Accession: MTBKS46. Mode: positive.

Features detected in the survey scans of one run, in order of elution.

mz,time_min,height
158.974,15.32,4.6e5
186.058,15.32,4.1e5
225.091,15.32,3.0e5
203.085,15.32,2.5e5
174.021,15.32,2.4e5
278.990,15.32,2.3e5
156.991,15.32,2.3e5
171.099,15.32,1.7e5
149.023,15.32,1.6e5
255.970,15.37,5.5e5
174.034,15.37,5.4e5
158.524,15.37,3.7e5
154.990,15.37,3.2e5
307.190,15.37,1.8e5
219.019,15.43,6.2e5
160.990,15.43,2.9e5
143.959,15.43,2.8e5
391.284,15.43,2.6e5
201.102,15.43,2.4e5
201.976,15.43,2.3e5
140.996,15.43,2.1e5
139.988,15.43,2.0e5
113.060,15.43,1.9e5
203.081,15.43,1.7e5
1493.152,15.43,1.5e5
288.032,15.48,6.6e5
110.020,15.48,4.1e5
205.016,15.48,4.0e5
241.884,15.48,2.7e5
211.092,15.48,2.6e5
227.016,15.48,2.5e5
144.958,15.48,1.9e5
291.139,15.53,2.3e5
1498.050,15.53,1.7e5
170.033,15.58,5.6e5
113.964,15.58,3.5e5
197.014,15.58,3.4e5
202.011,15.58,2.5e5
196.006,15.58,2.4e5
173.026,15.58,1.8e5
1490.507,15.58,1.4e5
1498.964,15.58,1.4e5
1492.511,15.58,1.3e5
163.039,15.64,4.8e5
178.991,15.64,2.6e5
220.003,15.64,1.8e5
167.530,15.64,1.8e5
1490.856,15.64,1.4e5
238.050,15.69,7.4e5
202.016,15.69,4.1e5
110.020,15.69,3.9e5
216.028,15.69,3.9e5
298.016,15.74,3.5e5
201.976,15.74,2.9e5
134.987,15.74,2.5e5
195.065,15.74,2.0e5
1494.424,15.74,1.9e5
1491.654,15.74,1.8e5
1494.083,15.74,1.7e5
1495.107,15.74,1.4e5
185.985,15.79,4.3e5
186.058,15.79,3.7e5
111.020,15.79,3.5e5
217.047,15.79,3.5e5
174.033,15.79,2.6e5
189.097,15.79,2.1e5
1494.143,15.79,1.7e5
1496.626,15.79,1.7e5
1496.964,15.79,1.6e5
219.019,15.85,8.1e5
217.959,15.85,3.2e5
154.990,15.85,2.6e5
264.977,15.85,2.3e5
174.021,15.85,2.0e5
171.099,15.85,1.7e5
1494.900,15.85,1.7e5
236.034,15.90,6.2e5
174.034,15.90,5.2e5
225.091,15.90,3.5e5
177.992,15.90,3.0e5
199.013,15.90,2.8e5
142.979,15.90,1.6e5
243.996,15.95,3.5e5
296.070,15.95,3.1e5
203.000,15.95,3.1e5
130.979,15.95,3.0e5
150.041,15.95,1.8e5
1498.341,15.95,1.7e5
158.525,16.00,4.4e5
275.164,16.00,2.5e5
235.999,16.00,1.6e5
237.044,16.05,7.0e5
420.319,16.05,6.6e5
186.981,16.05,5.1e5
325.042,16.05,3.1e5
245.004,16.05,2.3e5
175.977,16.05,2.3e5
168.051,16.05,2.2e5
234.991,16.05,2.1e5
253.954,16.05,1.8e5
270.022,16.11,5.6e5
187.082,16.11,3.9e5
379.014,16.11,3.4e5
135.945,16.11,2.4e5
229.141,16.11,1.8e5
238.050,16.16,6.7e5
158.974,16.16,4.0e5
211.092,16.16,3.1e5
216.028,16.16,3.0e5
174.021,16.16,2.5e5
139.988,16.16,2.1e5
159.026,16.16,1.9e5
236.034,16.21,6.9e5
111.020,16.21,3.6e5
159.969,16.21,3.4e5
229.097,16.21,1.9e5
182.984,16.26,8.2e5
172.018,16.26,3.2e5
143.959,16.26,2.9e5
176.984,16.26,2.8e5
175.018,16.26,2.3e5
241.884,16.26,2.1e5
183.078,16.26,2.1e5
191.037,16.26,1.7e5
157.083,16.26,1.6e5
207.159,16.32,3.4e5
225.091,16.32,2.8e5
201.976,16.32,2.7e5
114.984,16.32,2.7e5
203.085,16.32,2.4e5
199.975,16.32,1.5e5
218.044,16.37,6.8e5
200.000,16.37,4.1e5
134.987,16.37,4.0e5
158.974,16.37,4.0e5
197.014,16.37,3.8e5
145.954,16.37,2.8e5
203.081,16.37,2.4e5
158.986,16.37,1.5e5
288.032,16.42,5.8e5
255.970,16.42,5.7e5
154.990,16.42,2.7e5
174.021,16.42,2.6e5
170.033,16.47,7.8e5
182.985,16.47,7.4e5
170.032,16.47,3.4e5
167.530,16.47,2.0e5
327.057,16.52,7.3e5
174.034,16.52,4.3e5
199.013,16.52,2.9e5
241.884,16.52,2.6e5
145.966,16.52,2.2e5
234.018,16.52,1.7e5
255.970,16.58,5.0e5
113.964,16.58,3.7e5
149.519,16.58,3.2e5
156.991,16.58,2.7e5
172.005,16.58,2.1e5
140.996,16.58,1.9e5
238.050,16.63,7.5e5
270.022,16.63,6.1e5
170.032,16.63,5.6e5
202.016,16.63,3.9e5
155.003,16.63,1.9e5
175.977,16.63,1.9e5
196.006,16.63,1.7e5
173.026,16.63,1.3e5
236.034,16.68,5.1e5
286.958,16.68,3.8e5
186.058,16.68,3.5e5
203.971,16.68,2.0e5
275.889,16.68,1.8e5
185.985,16.73,4.0e5
215.128,16.73,3.8e5
252.102,16.73,2.3e5
172.018,16.73,2.1e5
288.032,16.79,6.5e5
177.992,16.79,3.4e5
156.991,16.79,3.0e5
201.976,16.79,2.6e5
145.530,16.84,7.6e5
216.028,16.84,4.0e5
110.020,16.84,3.8e5
205.015,16.84,2.7e5
203.085,16.84,2.3e5
135.945,16.84,1.9e5
217.990,16.84,1.4e5
218.044,16.89,6.4e5
185.985,16.89,3.0e5
172.018,16.89,2.5e5
167.530,16.89,2.2e5
220.003,16.89,1.6e5
203.000,16.94,4.1e5
154.990,16.94,3.2e5
156.011,16.94,3.0e5
182.984,17.00,6.9e5
158.525,17.00,4.8e5
158.986,17.00,2.4e5
160.985,17.00,1.7e5
205.016,17.05,3.9e5
207.159,17.05,3.6e5
275.164,17.05,2.9e5
170.033,17.10,6.6e5
194.106,17.10,4.8e5
139.988,17.10,2.5e5
183.078,17.10,2.2e5
118.943,17.10,2.1e5
113.964,17.15,4.0e5
255.970,17.15,3.8e5
186.058,17.15,3.7e5
337.975,17.15,3.2e5
202.016,17.20,4.0e5
143.959,17.20,3.2e5
225.091,17.20,3.0e5
159.026,17.20,2.4e5
203.000,17.26,2.9e5
111.020,17.26,2.4e5
126.998,17.26,1.7e5
141.983,17.26,1.5e5
130.979,17.31,2.3e5
155.003,17.31,2.2e5
203.971,17.31,1.9e5
175.977,17.31,1.6e5
202.011,17.36,3.9e5
156.991,17.36,2.8e5
203.081,17.36,2.7e5
296.071,17.36,2.6e5
236.034,17.41,5.4e5
174.034,17.41,5.2e5
270.022,17.41,4.8e5
158.973,17.41,2.9e5
275.164,17.41,2.8e5
201.102,17.41,2.7e5
293.175,17.41,2.5e5
175.018,17.41,2.4e5
203.085,17.41,2.3e5
170.534,17.41,2.2e5
238.449,17.41,2.0e5
168.051,17.41,1.9e5
135.102,17.41,1.9e5
288.032,17.47,6.0e5
186.981,17.47,4.7e5
156.011,17.47,3.1e5
149.519,17.47,2.9e5
202.011,17.47,2.3e5
114.984,17.47,2.2e5
157.083,17.47,2.0e5
312.069,17.47,2.0e5
169.045,17.47,1.7e5
1495.677,17.47,1.5e5
1491.534,17.47,1.3e5
197.014,17.52,3.1e5
207.159,17.52,2.4e5
216.045,17.52,2.1e5
253.954,17.52,2.0e5
113.060,17.52,1.6e5
159.969,17.57,4.2e5
113.964,17.57,4.2e5
201.976,17.57,3.5e5
149.519,17.57,3.0e5
110.020,17.57,3.0e5
1499.312,17.57,1.8e5
1497.454,17.57,1.3e5
255.970,17.62,4.5e5
205.016,17.62,3.5e5
1495.092,17.62,1.9e5
172.977,17.62,1.9e5
1495.503,17.62,1.7e5
163.039,17.62,1.7e5
1498.947,17.62,1.4e5
218.044,17.68,5.9e5
186.981,17.68,5.3e5
255.969,17.68,4.1e5
158.974,17.68,4.0e5
325.042,17.68,3.2e5
252.102,17.68,2.2e5
188.067,17.68,2.1e5
229.097,17.68,1.9e5
1492.363,17.68,1.8e5
173.026,17.68,1.7e5
1496.995,17.68,1.5e5
1497.070,17.68,1.4e5
154.990,17.73,3.5e5
275.164,17.73,2.4e5
130.979,17.73,1.8e5
238.050,17.78,7.9e5
177.992,17.78,3.8e5
160.989,17.78,3.1e5
185.985,17.78,2.9e5
176.984,17.78,2.8e5
241.884,17.78,2.7e5
203.085,17.78,2.4e5
135.101,17.78,2.1e5
155.995,17.78,1.7e5
128.951,17.78,1.6e5
288.032,17.83,7.2e5
270.022,17.83,5.7e5
110.020,17.83,4.5e5
203.000,17.83,3.9e5
186.058,17.83,3.3e5
174.021,17.83,3.1e5
139.988,17.83,3.0e5
134.987,17.83,2.9e5
199.976,17.83,2.0e5
145.954,17.83,1.2e5
156.011,17.88,3.7e5
225.091,17.88,3.3e5
172.018,17.88,3.1e5
168.051,17.88,2.0e5
161.969,17.88,1.5e5
126.998,17.88,1.4e5
174.034,17.94,6.2e5
236.034,17.94,5.7e5
207.159,17.94,3.5e5
197.014,17.94,3.2e5
130.979,17.94,2.8e5
229.141,17.94,2.5e5
118.943,17.94,1.6e5
158.525,17.99,4.1e5
182.985,18.04,7.0e5
255.970,18.04,5.0e5
113.964,18.04,4.8e5
158.154,18.04,4.7e5
187.082,18.04,3.5e5
205.016,18.04,3.3e5
158.153,18.04,3.2e5
539.856,18.04,3.1e5
177.992,18.04,2.9e5
150.021,18.04,1.6e5
211.092,18.04,1.5e5
170.033,18.09,7.5e5
391.284,18.09,4.0e5
228.195,18.09,3.3e5
170.066,18.09,1.4e5
270.022,18.15,5.4e5
200.000,18.15,3.1e5
275.164,18.15,2.2e5
196.006,18.15,2.1e5
191.036,18.15,2.0e5
1494.818,18.15,1.8e5
1496.902,18.15,1.5e5
145.532,18.20,5.6e5
175.976,18.20,2.5e5
238.050,18.25,6.3e5
234.018,18.25,3.7e5
197.014,18.25,2.4e5
219.027,18.30,4.4e5
174.034,18.30,4.1e5
187.082,18.30,3.4e5
143.959,18.30,3.4e5
207.159,18.30,3.2e5
252.102,18.30,1.9e5
139.963,18.30,1.8e5
1496.358,18.30,1.7e5
212.505,18.30,1.6e5
1499.499,18.30,1.3e5
141.959,18.35,7.3e5
159.969,18.35,4.2e5
175.018,18.35,1.7e5
193.987,18.35,1.6e5
170.033,18.41,6.9e5
218.044,18.41,6.1e5
252.972,18.41,3.1e5
139.988,18.41,2.9e5
219.047,18.41,2.5e5
160.990,18.41,2.3e5
223.063,18.41,2.3e5
158.986,18.41,1.9e5
158.027,18.46,5.0e5
186.981,18.46,4.8e5
158.974,18.46,4.3e5
186.058,18.46,4.0e5
298.017,18.46,3.4e5
216.028,18.46,3.2e5
252.102,18.46,2.3e5
158.026,18.46,2.2e5
185.540,18.51,8.0e5
107.045,18.51,6.0e5
175.534,18.51,4.5e5
296.000,18.51,4.4e5
135.945,18.51,2.7e5
199.013,18.51,2.6e5
185.538,18.51,2.2e5
169.045,18.51,2.1e5
141.000,18.51,2.0e5
199.975,18.51,1.9e5
111.020,18.56,2.9e5
202.011,18.56,2.4e5
278.916,18.56,1.8e5
176.535,18.56,1.7e5
154.990,18.62,3.7e5
205.016,18.62,3.4e5
176.984,18.62,2.3e5
121.122,18.62,1.9e5
288.032,18.67,5.7e5
158.525,18.67,5.1e5
200.000,18.67,3.1e5
100.510,18.67,2.6e5
156.011,18.67,2.3e5
150.041,18.67,1.9e5
